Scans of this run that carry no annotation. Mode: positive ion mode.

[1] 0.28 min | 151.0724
57.0449 (3%)
68.9821 (6%)
82.0136 (11%)
84.0555 (16%)
86.9925 (11%)
98.0122 (3%)
100.0241 (35%)
101.0249 (4%)
105.0031 (14%)
107.0175 (3%)
107.9596 (27%)
109.9586 (3%)
110.0082 (14%)
110.0599 (3%)
118.0347 (13%)
120.0253 (4%)
123.0135 (2%)
128.0190 (100%)
129.0202 (11%)
129.0306 (8%)
134.0598 (5%)
146.0295 (20%)
147.0306 (2%)
151.0724 (78%)

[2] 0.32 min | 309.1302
98.9752 (3%)
116.9857 (3%)
123.0549 (2%)
131.0016 (2%)
136.0616 (100%)
139.0727 (5%)
151.0729 (4%)
158.9961 (4%)
173.0117 (3%)
176.9714 (2%)
177.0064 (4%)
191.0223 (7%)
207.0643 (2%)
209.0327 (6%)
221.0329 (2%)
231.0648 (3%)
239.0434 (4%)
244.9131 (2%)
262.9227 (4%)
263.0431 (2%)
267.0381 (6%)
268.1035 (22%)
268.9974 (3%)
278.9922 (3%)
281.0545 (2%)
287.0091 (3%)
309.1301 (100%)

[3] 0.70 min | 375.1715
161.0541 (17%)
173.0542 (3%)
193.0803 (3%)
205.0804 (100%)
206.0836 (4%)
237.1061 (6%)
249.1063 (14%)

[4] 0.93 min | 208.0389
84.9595 (100%)
93.0697 (5%)
95.0851 (4%)
102.9700 (27%)
107.0101 (14%)
107.0852 (3%)
108.0444 (3%)
120.0806 (9%)
120.9806 (17%)
124.0730 (23%)
125.9859 (17%)
135.0437 (3%)
143.9965 (66%)
147.1161 (4%)
148.0390 (7%)
148.0752 (5%)
149.0231 (5%)
149.0593 (6%)
151.0386 (8%)
161.0593 (3%)
162.0072 (9%)
162.0544 (25%)
162.0907 (3%)
163.0745 (4%)
166.0856 (4%)
167.0124 (4%)
167.0697 (9%)
167.1061 (4%)
167.9768 (3%)
176.0704 (6%)
180.1016 (4%)
184.9685 (7%)
185.9875 (5%)
190.0505 (5%)
190.0720 (4%)
191.0691 (6%)

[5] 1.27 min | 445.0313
110.0599 (15%)
134.0598 (52%)
135.0635 (4%)
151.9790 (10%)
180.9813 (9%)
181.9894 (13%)
194.9610 (17%)
195.9688 (9%)
196.0048 (7%)
205.9891 (15%)
212.9710 (4%)
213.9790 (7%)
222.9918 (23%)
223.9999 (100%)
225.0023 (7%)
241.0021 (15%)
242.0102 (21%)
247.0157 (5%)
249.9791 (5%)
255.0210 (6%)
266.9820 (7%)
267.9892 (16%)
272.0232 (29%)
273.0310 (43%)
296.0233 (51%)
297.0307 (69%)
298.0339 (7%)
314.0338 (27%)
315.0410 (46%)
338.0309 (7%)
339.0414 (21%)
341.0208 (11%)
356.0436 (7%)
357.0497 (7%)
358.0210 (5%)
359.0306 (9%)

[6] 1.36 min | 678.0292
51.9701 (5%)
218.0423 (8%)
219.8671 (6%)
255.9565 (6%)
297.9670 (27%)
310.9799 (7%)
328.9886 (44%)
329.0237 (6%)
341.9551 (7%)
346.9982 (31%)
370.9991 (100%)
388.0027 (27%)
389.0084 (47%)
413.0106 (53%)
414.9878 (29%)
431.0181 (12%)
432.9983 (8%)
438.9861 (9%)
456.9990 (35%)
482.9781 (25%)
483.9825 (7%)
490.4055 (7%)
500.9889 (28%)
503.0438 (10%)
545.0518 (8%)
587.3044 (6%)

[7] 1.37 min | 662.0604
218.0423 (5%)
294.0033 (5%)
331.0272 (18%)
336.0152 (20%)
337.0197 (5%)
355.0279 (50%)
373.0379 (52%)
379.0320 (7%)
395.9846 (4%)
397.0368 (100%)
398.0404 (6%)
415.0483 (40%)
423.0143 (5%)
441.0253 (36%)
442.0284 (4%)
459.0358 (5%)
467.0049 (21%)
485.0172 (25%)
537.9873 (5%)

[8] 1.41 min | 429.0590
56.9650 (21%)
166.0165 (3%)
184.0278 (7%)
190.0171 (4%)
208.0276 (41%)
209.0309 (2%)
226.0381 (100%)
227.0415 (6%)
244.0485 (10%)
249.0543 (3%)
252.0172 (9%)
270.0280 (9%)
299.0677 (3%)
341.0793 (5%)

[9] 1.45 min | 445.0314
110.0601 (7%)
123.0445 (4%)
123.9577 (3%)
134.0599 (85%)
136.0388 (4%)
151.9791 (14%)
180.9813 (5%)
181.9903 (8%)
194.9610 (14%)
195.9681 (5%)
205.9889 (17%)
222.9923 (25%)
223.9997 (100%)
241.0031 (15%)
242.0100 (19%)
248.9707 (4%)
267.9900 (16%)
272.0237 (27%)
273.0313 (25%)
296.0237 (45%)
297.0303 (54%)
298.0348 (4%)
314.0333 (25%)
315.0420 (52%)
339.0403 (21%)
341.0197 (6%)
356.0436 (6%)
357.0513 (16%)
359.0302 (5%)

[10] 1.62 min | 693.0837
357.0367 (100%)
357.0806 (4%)
358.0401 (24%)
359.0341 (93%)
360.0361 (11%)
503.1421 (2%)

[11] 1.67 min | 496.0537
70.9329 (2%)
184.9908 (5%)
203.0011 (28%)
221.0116 (100%)
222.0148 (5%)
239.0220 (78%)
257.0333 (12%)
265.0012 (39%)
283.0120 (100%)
284.0147 (7%)
301.0226 (23%)
306.0276 (4%)
411.0382 (2%)
455.0278 (13%)
473.0368 (17%)

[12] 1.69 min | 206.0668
84.9595 (14%)
102.9701 (4%)
124.0731 (3%)
125.9859 (3%)
143.9965 (9%)
147.0439 (2%)
149.0231 (100%)
172.0389 (9%)
190.0493 (4%)

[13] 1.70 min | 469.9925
218.9729 (3%)
235.9755 (3%)
236.9842 (6%)
320.0113 (2%)
345.9911 (100%)
346.9952 (11%)
364.0015 (28%)
407.9907 (36%)
408.9947 (6%)
426.0027 (6%)
469.9916 (81%)

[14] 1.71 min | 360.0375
116.1068 (3%)
257.0889 (6%)
360.0371 (100%)

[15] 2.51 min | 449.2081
161.0540 (9%)
173.0544 (22%)
205.0805 (58%)
206.0840 (3%)
217.0807 (12%)
231.0645 (6%)
237.1065 (22%)
248.0801 (3%)
249.1065 (80%)
250.1100 (4%)
294.0578 (3%)
355.1452 (5%)
387.1711 (100%)
388.1734 (8%)
407.1432 (4%)
409.1647 (3%)
419.1975 (23%)

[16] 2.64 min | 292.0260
70.9577 (3%)
88.0391 (5%)
116.0339 (2%)
130.0648 (100%)
131.0683 (14%)
134.0445 (17%)
142.9788 (4%)
160.9893 (2%)
168.9942 (6%)
199.0046 (2%)
219.0647 (4%)
229.0855 (4%)
250.9981 (3%)
257.0802 (22%)
269.0100 (78%)
270.0131 (5%)
273.1218 (3%)
275.0903 (8%)
287.0205 (29%)
288.0239 (2%)
292.0264 (12%)

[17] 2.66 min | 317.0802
86.0972 (3%)
102.0912 (11%)
123.1166 (3%)
201.0427 (3%)
209.0482 (3%)
235.0263 (7%)
253.0378 (100%)
254.0412 (6%)
259.0552 (2%)
271.0483 (77%)
272.0522 (4%)
276.0538 (12%)
294.0642 (3%)

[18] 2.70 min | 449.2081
161.0542 (16%)
173.0543 (8%)
197.0805 (5%)
205.0803 (17%)
217.0803 (26%)
231.0636 (3%)
237.1059 (5%)
249.1065 (100%)
250.1088 (6%)
253.0373 (6%)
259.0561 (3%)
261.1061 (2%)
271.0484 (5%)
279.1167 (15%)
281.1328 (4%)
293.1335 (2%)
355.1465 (4%)
387.1714 (33%)
388.1750 (3%)
419.1974 (19%)
420.1998 (2%)
431.0988 (3%)

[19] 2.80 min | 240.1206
57.0700 (3%)
117.0695 (4%)
119.0851 (2%)
121.0646 (3%)
123.0440 (2%)
125.0230 (5%)
125.0595 (4%)
127.0365 (6%)
135.0801 (4%)
139.0387 (3%)
139.0752 (3%)
142.0496 (4%)
153.0907 (11%)
163.0747 (6%)
165.0908 (2%)
177.0900 (3%)
177.1269 (3%)
180.1011 (4%)
181.0855 (10%)
188.0703 (7%)
195.1140 (4%)
198.0829 (4%)
198.1121 (100%)
199.1152 (21%)
205.1220 (2%)
206.0807 (23%)
222.1112 (3%)
224.0911 (6%)
240.1204 (38%)

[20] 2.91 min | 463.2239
205.0804 (24%)
237.1064 (12%)
249.1064 (100%)
250.1092 (5%)
293.1327 (3%)
463.2233 (32%)

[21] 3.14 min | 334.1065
120.0572 (10%)
121.0647 (3%)
123.1165 (3%)
142.0295 (3%)
158.9961 (7%)
177.0066 (11%)
177.0902 (2%)
183.9922 (3%)
215.0698 (2%)
234.0423 (6%)
252.0534 (12%)
253.1216 (2%)
260.1273 (2%)
270.0643 (100%)
271.0675 (7%)
274.0710 (2%)
275.0688 (2%)
288.0748 (49%)
289.0784 (3%)
293.0807 (18%)
293.1321 (4%)
299.1275 (3%)
306.0859 (2%)
311.0910 (7%)
316.0812 (2%)
317.1377 (4%)

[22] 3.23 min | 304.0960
113.0594 (14%)
222.0418 (3%)
240.0534 (14%)
258.0642 (100%)
259.0676 (5%)
260.0889 (11%)
263.0680 (2%)
276.0747 (26%)
281.0801 (10%)

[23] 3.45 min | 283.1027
80.0493 (2%)
86.0963 (3%)
95.0854 (3%)
100.0392 (3%)
111.0802 (7%)
126.0547 (3%)
139.0754 (2%)
151.0499 (4%)
152.0340 (2%)
152.0704 (3%)
164.1067 (3%)
165.0544 (12%)
178.0859 (10%)
179.0897 (2%)
188.0550 (3%)
193.1337 (6%)
194.1149 (6%)
204.1016 (5%)
219.1133 (4%)
220.0950 (5%)
222.1121 (12%)
223.1148 (2%)
224.1282 (4%)
236.1270 (2%)
238.1074 (3%)
242.0755 (6%)
259.0941 (2%)
260.0869 (100%)
261.0932 (5%)
264.0840 (4%)
264.1232 (2%)
265.0466 (5%)
266.1379 (3%)
278.0974 (7%)
283.1029 (53%)

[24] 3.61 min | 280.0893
55.0181 (10%)
112.0755 (3%)
113.0594 (3%)
120.0805 (3%)
161.0957 (3%)
168.1015 (8%)
174.0670 (3%)
175.0750 (6%)
177.0544 (3%)
177.0907 (8%)
185.0592 (2%)
187.0750 (10%)
189.0906 (13%)
190.0941 (2%)
191.0698 (15%)
192.0733 (3%)
199.0750 (5%)
205.0855 (19%)
206.0890 (4%)
207.0648 (9%)
215.0698 (13%)
216.0730 (3%)
217.0854 (100%)
218.0888 (25%)
219.0647 (55%)
220.0681 (13%)
233.0803 (34%)
234.0836 (8%)
235.0960 (10%)
243.0646 (38%)
244.0680 (11%)
245.0807 (5%)
258.0912 (10%)
261.0751 (94%)
262.0785 (27%)
280.0891 (19%)

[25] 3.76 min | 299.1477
75.0439 (4%)
83.0489 (3%)
97.0646 (6%)
111.0438 (3%)
119.0852 (3%)
129.0695 (5%)
133.1008 (3%)
139.0387 (12%)
143.0851 (7%)
147.0800 (7%)
153.0542 (12%)
157.0645 (5%)
161.0591 (3%)
161.0957 (12%)
163.0748 (3%)
171.0799 (16%)
175.0749 (35%)
179.1062 (10%)
182.1170 (4%)
189.0905 (93%)
190.0939 (6%)
191.1061 (3%)
199.0748 (15%)
203.1061 (5%)
207.1010 (18%)
217.0854 (68%)
218.0889 (5%)
221.1166 (7%)
231.1010 (8%)
235.0959 (7%)
239.1265 (6%)
249.1115 (100%)
250.1149 (9%)
267.1227 (5%)
281.1377 (16%)
299.1461 (75%)

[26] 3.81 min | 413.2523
71.0491 (53%)
81.0698 (49%)
86.0962 (56%)
93.0697 (52%)
95.0853 (43%)
105.0697 (37%)
107.0854 (100%)
109.1010 (84%)
119.0853 (55%)
121.1010 (68%)
123.0439 (35%)
125.0959 (69%)
133.1009 (60%)
134.0959 (37%)
135.0437 (42%)
135.1166 (51%)
139.0387 (64%)
143.1064 (67%)
145.1010 (75%)
147.1163 (46%)
149.1320 (50%)
153.0542 (52%)
159.1163 (52%)
187.1477 (70%)
189.1634 (37%)
193.0473 (40%)
205.0852 (36%)
205.1583 (36%)
213.1271 (34%)
259.1314 (36%)
327.1948 (64%)
359.2213 (55%)
361.1996 (57%)
373.1613 (59%)
395.2443 (44%)
413.2550 (74%)

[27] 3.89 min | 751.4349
247.1662 (28%)
248.1696 (3%)
387.2130 (100%)
388.2165 (13%)

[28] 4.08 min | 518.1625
139.0386 (2%)
142.0497 (2%)
153.0906 (6%)
181.0857 (3%)
198.1122 (100%)
199.1156 (6%)
231.0645 (7%)
257.0438 (2%)
272.0809 (2%)
281.1859 (2%)
303.0502 (18%)
303.0854 (2%)

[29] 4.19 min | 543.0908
207.0984 (3%)
251.0331 (5%)
279.0280 (14%)
310.0100 (4%)
325.0333 (100%)
326.0366 (10%)
497.0823 (4%)
499.1002 (2%)
515.0963 (2%)
524.0908 (3%)
525.0881 (2%)
543.0912 (18%)

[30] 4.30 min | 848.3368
336.0031 (12%)
345.0157 (5%)
374.0550 (4%)
391.0588 (3%)
392.0653 (96%)
393.0681 (11%)
419.1739 (6%)
423.1994 (2%)
448.1279 (100%)
449.1308 (14%)
489.1533 (3%)
651.2332 (4%)

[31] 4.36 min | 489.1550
180.1015 (2%)
278.9817 (3%)
334.9949 (4%)
336.0030 (21%)
345.0156 (10%)
350.0548 (4%)
374.0551 (6%)
391.0570 (4%)
392.0652 (100%)
393.0681 (12%)
419.0887 (2%)
448.1277 (77%)
449.1310 (11%)
489.1542 (2%)

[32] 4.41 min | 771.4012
196.0941 (13%)
357.1774 (8%)
401.1940 (5%)
437.2147 (100%)
438.2176 (15%)

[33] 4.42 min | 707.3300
134.0961 (5%)
196.0940 (6%)
202.0534 (17%)
220.0640 (86%)
221.0674 (5%)
230.0694 (5%)
231.0800 (10%)
238.0745 (27%)
243.0800 (9%)
248.0800 (7%)
255.1008 (4%)
262.0745 (4%)
286.1114 (4%)
288.1263 (21%)
304.1208 (4%)
306.1370 (6%)
329.1527 (77%)
330.1561 (6%)
331.1621 (9%)
347.1632 (39%)
348.1661 (4%)
357.1777 (4%)
370.1792 (6%)
373.1442 (14%)
373.1722 (12%)
385.1633 (35%)
391.1529 (94%)
392.1560 (9%)
403.1742 (12%)
409.1635 (11%)
414.1688 (17%)
426.1899 (5%)
546.2478 (100%)
547.2507 (14%)
552.2379 (13%)
707.3301 (61%)

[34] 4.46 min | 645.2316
180.1015 (4%)
311.1956 (4%)
334.9956 (2%)
336.0031 (16%)
345.0157 (7%)
350.0553 (2%)
374.0551 (5%)
392.0654 (100%)
393.0681 (10%)
448.1279 (100%)
449.1308 (12%)

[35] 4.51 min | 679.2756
139.0573 (2%)
161.0957 (3%)
179.1062 (12%)
219.0678 (2%)
237.0792 (25%)
249.0789 (2%)
255.0898 (13%)
255.1327 (2%)
273.0752 (3%)
283.1320 (3%)
301.1426 (3%)
313.1100 (2%)
319.1531 (5%)
343.0260 (3%)
359.1154 (38%)
360.1190 (4%)
377.1259 (100%)
378.1295 (10%)
395.1364 (4%)
400.1419 (11%)
499.1625 (4%)
539.2292 (4%)
679.2758 (61%)

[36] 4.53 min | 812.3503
147.1166 (8%)
287.1640 (4%)
298.0650 (4%)
307.0130 (12%)
335.0078 (7%)
336.0045 (3%)
342.0897 (5%)
360.0968 (4%)
363.0774 (5%)
364.0813 (3%)
374.0683 (5%)
391.0703 (33%)
392.0768 (90%)
393.0818 (13%)
398.1399 (8%)
399.1815 (3%)
400.1325 (5%)
409.0809 (3%)
416.1508 (13%)
418.1425 (4%)
432.0948 (4%)
433.1043 (3%)
437.2146 (12%)
448.1284 (18%)
457.1898 (5%)
483.1696 (3%)
511.2030 (3%)
539.1957 (8%)
556.1977 (100%)
557.2020 (27%)
572.2296 (4%)
579.2252 (3%)
597.2370 (38%)
598.2394 (8%)
615.2466 (75%)
616.2499 (17%)

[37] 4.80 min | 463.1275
85.0646 (6%)
113.0594 (4%)
196.9765 (5%)
212.9714 (14%)
214.9871 (3%)
226.9506 (21%)
230.9820 (7%)
235.9874 (4%)
240.9662 (100%)
241.9687 (6%)
258.9768 (14%)
281.9926 (14%)
285.1841 (4%)
315.0391 (6%)
338.0547 (2%)
361.0597 (3%)
391.2621 (2%)
409.2724 (7%)
418.1298 (9%)
426.2704 (3%)
427.2827 (11%)
444.2816 (2%)
445.2934 (8%)
463.1288 (17%)

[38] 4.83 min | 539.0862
360.9989 (3%)
362.0070 (3%)
373.9694 (1%)
374.9780 (1%)
378.0021 (9%)
379.0094 (4%)
400.0232 (1%)
410.0067 (1%)
413.0192 (3%)
418.0330 (1%)
426.0020 (2%)
427.0070 (5%)
428.0129 (1%)
437.0172 (1%)
440.0044 (2%)
441.0125 (2%)
444.0126 (2%)
454.0203 (1%)
455.0283 (1%)
459.0243 (2%)
465.0120 (3%)
482.0165 (5%)
483.0236 (52%)
484.0266 (7%)
510.0464 (2%)
521.0712 (1%)
539.0864 (100%)

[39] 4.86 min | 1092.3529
278.9816 (2%)
334.9948 (2%)
336.0029 (17%)
345.0155 (7%)
350.0547 (3%)
374.0547 (4%)
392.0650 (98%)
393.0678 (10%)
448.1275 (100%)
449.1304 (12%)

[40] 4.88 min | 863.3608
332.0810 (3%)
336.0031 (12%)
345.0158 (5%)
350.0547 (3%)
374.0550 (3%)
378.0489 (2%)
392.0653 (95%)
393.0679 (12%)
394.0434 (4%)
425.1269 (4%)
434.1127 (3%)
448.1281 (100%)
449.1313 (15%)
453.2461 (2%)
469.1533 (9%)
534.1896 (3%)
549.2276 (2%)
561.2109 (3%)
576.2267 (8%)
604.2215 (13%)
605.2243 (3%)
622.2315 (15%)
623.2361 (4%)
666.2579 (11%)
667.2611 (3%)

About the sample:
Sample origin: Alternaria
Acquired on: Q Exactive
Study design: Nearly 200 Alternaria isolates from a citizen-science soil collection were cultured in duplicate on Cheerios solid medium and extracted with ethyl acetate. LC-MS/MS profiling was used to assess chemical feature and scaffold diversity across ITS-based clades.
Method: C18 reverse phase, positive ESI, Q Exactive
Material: fungal culture extract
Time: 3 weeks
Extract: ethyl acetate
Title: Chemical and Genetic Fungal Diversity
